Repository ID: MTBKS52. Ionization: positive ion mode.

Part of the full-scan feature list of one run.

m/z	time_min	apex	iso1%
241.892	8.11	1.5e1	-
145.938	8.13	1.5e1	-
115.970	8.13	2.4e1	-
172.001	8.15	1.6e1	-
102.016	8.15	1.0e1	-
111.524	8.16	1.5e1	-
115.966	8.18	1.8e1	-
158.011	8.20	3.1e1	-
111.988	8.20	2.9e1	-
241.890	8.20	2.1e1	-
143.966	8.20	1.5e1	-
169.987	8.21	1.6e1	-
184.989	8.23	1.6e1	-
112.964	8.24	1.9e1	-
184.984	8.25	1.6e1	-
117.939	8.26	1.1e1	-
159.968	8.30	1.3e1	-
141.964	8.31	3.7e1	-
228.202	8.32	5.5e1	-
158.010	8.34	2.7e1	-
110.020	8.35	3.3e1	-
156.976	8.35	1.6e1	-
169.982	8.36	1.8e1	-
184.987	8.36	1.2e1	-
154.994	8.37	1.8e1	-
117.963	8.37	1.0e1	-
172.001	8.39	1.8e1	-
112.967	8.40	1.5e1	-
102.017	8.40	1.3e1	-
113.018	8.44	1.1e1	-
112.518	8.45	9.1e0	-
154.999	8.46	2.0e1	-
140.998	8.46	1.1e1	-
171.998	8.47	1.6e1	-
114.974	8.47	1.3e1	-
100.513	8.49	2.5e1	-
139.992	8.49	2.0e1	-
145.933	8.49	1.2e1	-
186.963	8.51	5.4e1	-
112.962	8.51	2.0e1	-
143.969	8.52	1.3e1	-
102.018	8.52	1.3e1	-
130.014	8.56	1.8e1	-
112.519	8.60	1.1e1	-
112.960	8.61	1.6e1	-
145.934	8.61	1.5e1	-
154.995	8.63	1.7e1	-
184.988	8.65	1.5e1	-
112.522	8.66	9.1e0	-
111.521	8.67	1.6e1	-
114.973	8.68	1.3e1	-
265.108	8.68	1.3e1	-
100.013	8.68	1.0e1	-
156.971	8.69	1.7e1	-
102.016	8.69	1.0e1	-
100.511	8.70	2.0e1	-
130.010	8.70	1.5e1	-
112.019	8.72	4.8e1	-
115.969	8.72	2.3e1	-
236.949	8.72	9.1e0	-
159.970	8.73	1.7e1	-
158.010	8.74	2.4e1	-
112.963	8.74	1.9e1	-
145.937	8.74	1.4e1	-
143.965	8.74	1.3e1	-
114.976	8.77	1.7e1	-
143.969	8.77	1.2e1	-
113.019	8.78	9.1e0	-
241.889	8.79	1.7e1	-
156.976	8.80	1.6e1	-
111.988	8.83	2.7e1	-
171.995	8.83	1.6e1	-
130.014	8.84	1.9e1	-
128.956	8.87	5.5e1	-
141.965	8.87	4.9e1	-
143.964	8.88	1.8e1	-
139.994	8.90	2.0e1	-
102.019	8.90	1.5e1	-
112.520	8.90	9.9e0	-
184.987	8.92	1.5e1	-
112.019	8.93	5.1e1	-
169.984	8.93	2.1e1	14
159.970	8.93	1.5e1	-
158.010	8.94	2.1e1	-
100.510	8.97	2.1e1	-
102.014	8.97	9.7e0	-
158.007	8.98	3.1e1	-
241.888	9.02	1.5e1	-
184.986	9.03	1.7e1	-
145.938	9.03	1.6e1	-
112.957	9.04	1.1e1	-
154.996	9.05	2.1e1	-
130.015	9.06	1.3e1	-
434.264	9.06	9.1e0	-
487.107	9.07	1.4e1	-
112.520	9.10	9.1e0	-
267.130	9.11	4.9e1	-
147.067	9.11	1.0e1	-
389.191	9.12	3.8e1	-
288.294	9.12	1.3e1	-
474.258	9.12	4.7e1	-
486.108	9.13	3.0e1	-
466.233	9.13	2.9e1	-
488.270	9.13	1.6e1	-
791.377	9.13	1.2e1	-
389.199	9.14	2.8e1	-
111.522	9.14	2.0e1	-
121.069	9.15	5.5e1	-
790.383	9.15	2.0e1	-
487.102	9.16	1.3e1	-
241.892	9.17	1.5e1	-
390.190	9.17	1.2e1	-
172.001	9.18	1.5e1	-
145.933	9.18	1.3e1	-
141.963	9.19	3.8e1	-
110.021	9.20	3.4e1	-
139.991	9.20	1.9e1	-
154.993	9.20	1.6e1	-
169.983	9.22	1.7e1	-
114.974	9.22	1.1e1	-
115.967	9.23	2.4e1	-
110.020	9.23	3.7e1	-
159.971	9.23	1.7e1	-
199.995	9.23	1.2e1	-
112.958	9.27	1.2e1	-
432.235	9.28	1.0e1	-
115.970	9.29	2.4e1	-
182.974	9.30	2.2e1	-
171.999	9.30	1.4e1	-
186.965	9.31	4.8e1	-
113.018	9.31	1.3e1	-
100.013	9.32	1.2e1	-
111.986	9.33	2.9e1	-
130.012	9.34	1.6e1	-
100.510	9.35	2.1e1	-
137.989	9.36	1.1e1	-
241.890	9.37	1.6e1	-
112.963	9.38	1.4e1	-
186.960	9.39	5.4e1	-
184.980	9.40	1.6e1	-
156.974	9.40	1.2e1	-
154.998	9.40	1.2e1	-
112.520	9.41	9.8e0	-
154.992	9.43	1.9e1	-
184.989	9.45	1.8e1	-
171.994	9.45	1.0e1	-
186.965	9.45	5.3e1	-
156.992	9.45	1.2e1	-
112.963	9.48	1.1e1	-
159.968	9.50	1.4e1	-
186.962	9.51	5.3e1	-
141.001	9.51	1.3e1	-
113.017	9.51	1.3e1	-
111.986	9.53	2.1e1	-
115.968	9.53	1.8e1	-
165.989	9.53	1.1e1	-
143.967	9.55	2.3e1	-
159.972	9.55	1.7e1	-
139.990	9.56	2.4e1	-
130.015	9.57	1.4e1	-
303.893	9.59	1.0e1	-
171.994	9.61	1.0e1	-
139.994	9.63	2.3e1	-
241.888	9.65	1.9e1	-
143.963	9.66	1.7e1	-
141.964	9.67	3.8e1	-
158.007	9.67	2.6e1	-
112.965	9.67	2.1e1	-
172.000	9.67	1.3e1	-
115.967	9.68	2.3e1	-
145.931	9.68	1.4e1	-
130.012	9.69	1.3e1	-
139.991	9.70	2.3e1	-
169.984	9.71	2.0e1	-
114.974	9.71	1.0e1	-
102.016	9.72	1.1e1	-
141.961	9.72	3.3e1	-
275.205	9.76	1.3e1	-
169.986	9.77	2.0e1	-
944.307	9.78	9.1e0	-
143.964	9.79	1.6e1	-
130.011	9.79	1.1e1	-
1191.425	9.80	1.3e1	-
182.979	9.80	1.3e1	-
953.311	9.80	9.1e0	-
141.966	9.82	4.3e1	-
112.520	9.82	1.4e1	-
143.969	9.83	1.5e1	-
113.020	9.84	1.4e1	-
171.998	9.84	1.1e1	-
241.889	9.85	1.8e1	-
112.967	9.85	1.4e1	-
111.987	9.86	1.8e1	-
183.085	9.89	2.2e1	-
183.089	9.89	1.9e1	-
258.896	9.90	1.1e1	-
130.013	9.94	1.1e1	-
111.988	9.95	1.6e1	-
169.980	9.96	1.5e1	-
145.935	9.98	1.5e1	-
